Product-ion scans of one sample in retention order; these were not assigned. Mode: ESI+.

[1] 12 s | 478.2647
peakList <- data.frame(mz = c(433.2066, 155.0701, 478.2648, 434.2109, 173.0836, 217.1108, 389.1866, 111.0453, 156.0755, 396.8547, 390.1903, 216.9016),
  intensity = c(100, 69, 68, 25, 17, 16, 14, 5, 4, 3, 3, 2))

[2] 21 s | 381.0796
peakList <- data.frame(mz = c(381.0791, 288.9994, 307.0099, 189.0099, 219.0217, 198.0121, 240.0232, 261.0280, 209.0332, 177.0073, 195.0069, 168.0016, 210.0122, 227.0438, 204.0161, 343.0913, 249.0281, 98.9769, 291.0015, 158.9965, 203.0530, 180.0015),
  intensity = c(100, 31, 20, 15, 15, 13, 13, 10, 9, 9, 8, 8, 8, 7, 6, 6, 6, 6, 5, 5, 4, 4))

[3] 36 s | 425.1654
peakList <- data.frame(mz = c(231.0851, 217.0694, 232.0880, 231.0637, 214.0582, 218.0758, 261.0318, 200.0456),
  intensity = c(100, 53, 11, 6, 5, 4, 4, 3))

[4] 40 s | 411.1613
peakList <- data.frame(mz = c(411.1617, 217.0693, 218.0747, 122.9755, 130.0786, 350.7103),
  intensity = c(100, 12, 1, 1, 1, 1))

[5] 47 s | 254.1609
peakList <- data.frame(mz = c(192.0767, 209.1032, 193.0804, 149.0708, 210.1064, 175.0500),
  intensity = c(100, 56, 11, 7, 7, 3))

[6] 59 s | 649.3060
peakList <- data.frame(mz = c(155.0726, 217.1107, 173.0827, 156.0752, 111.0455, 380.2950, 230.2194, 424.3808),
  intensity = c(100, 24, 11, 9, 8, 6, 6, 5))

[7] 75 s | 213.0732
peakList <- data.frame(mz = c(213.0765, 155.0702, 176.9409, 88.0763, 84.9610, 204.9359, 158.9292, 111.0455, 163.0289, 83.0502, 186.0651, 203.9407, 194.9501, 102.9715, 87.0455, 130.1240, 193.9327, 201.9256, 208.9614, 129.0562, 81.8907),
  intensity = c(100, 14, 13, 11, 9, 7, 6, 6, 4, 3, 3, 3, 3, 3, 3, 2, 2, 2, 2, 2, 2))

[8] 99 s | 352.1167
peakList <- data.frame(mz = c(352.1160, 273.8417, 111.0454, 88.1828, 79.3738),
  intensity = c(100, 5, 4, 4, 3))

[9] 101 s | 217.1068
peakList <- data.frame(mz = c(155.0702, 217.1100, 173.0808, 111.0443, 194.9434, 129.0547, 83.0497, 156.0736, 101.0601, 199.0984, 191.0844, 174.0843, 89.0611, 127.0755, 87.0455, 89.0247, 83.0861, 85.0654, 112.0489, 113.0600, 195.9461, 111.0820),
  intensity = c(100, 72, 59, 47, 19, 19, 17, 13, 11, 7, 7, 7, 7, 6, 5, 4, 4, 3, 3, 3, 2, 2))

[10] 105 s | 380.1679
peakList <- data.frame(mz = c(214.0613, 376.9861, 362.9925, 173.0812, 86.0972, 341.2011, 267.2419, 275.9167, 223.1607),
  intensity = c(100, 81, 72, 71, 69, 68, 66, 63, 62))

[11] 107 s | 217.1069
peakList <- data.frame(mz = c(155.0702, 217.1101, 173.0808, 111.0443, 129.0547, 83.0497, 194.9434, 156.0737, 101.0601, 127.0755, 199.0972, 174.0867, 89.0611, 87.0446, 112.0490, 85.0655, 89.0247, 83.0861, 113.0597, 195.9462, 173.1099),
  intensity = c(100, 68, 52, 43, 16, 16, 13, 10, 9, 7, 6, 6, 6, 4, 4, 3, 3, 3, 2, 2, 2))

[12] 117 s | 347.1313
peakList <- data.frame(mz = c(347.1308, 114.0930, 303.1079, 155.0718, 173.0822, 128.1451, 231.0869, 100.9245, 97.8747),
  intensity = c(100, 7, 3, 2, 1, 1, 1, 1, 1))

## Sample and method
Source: Homo sapiens
Instrument: Q Exactive
Study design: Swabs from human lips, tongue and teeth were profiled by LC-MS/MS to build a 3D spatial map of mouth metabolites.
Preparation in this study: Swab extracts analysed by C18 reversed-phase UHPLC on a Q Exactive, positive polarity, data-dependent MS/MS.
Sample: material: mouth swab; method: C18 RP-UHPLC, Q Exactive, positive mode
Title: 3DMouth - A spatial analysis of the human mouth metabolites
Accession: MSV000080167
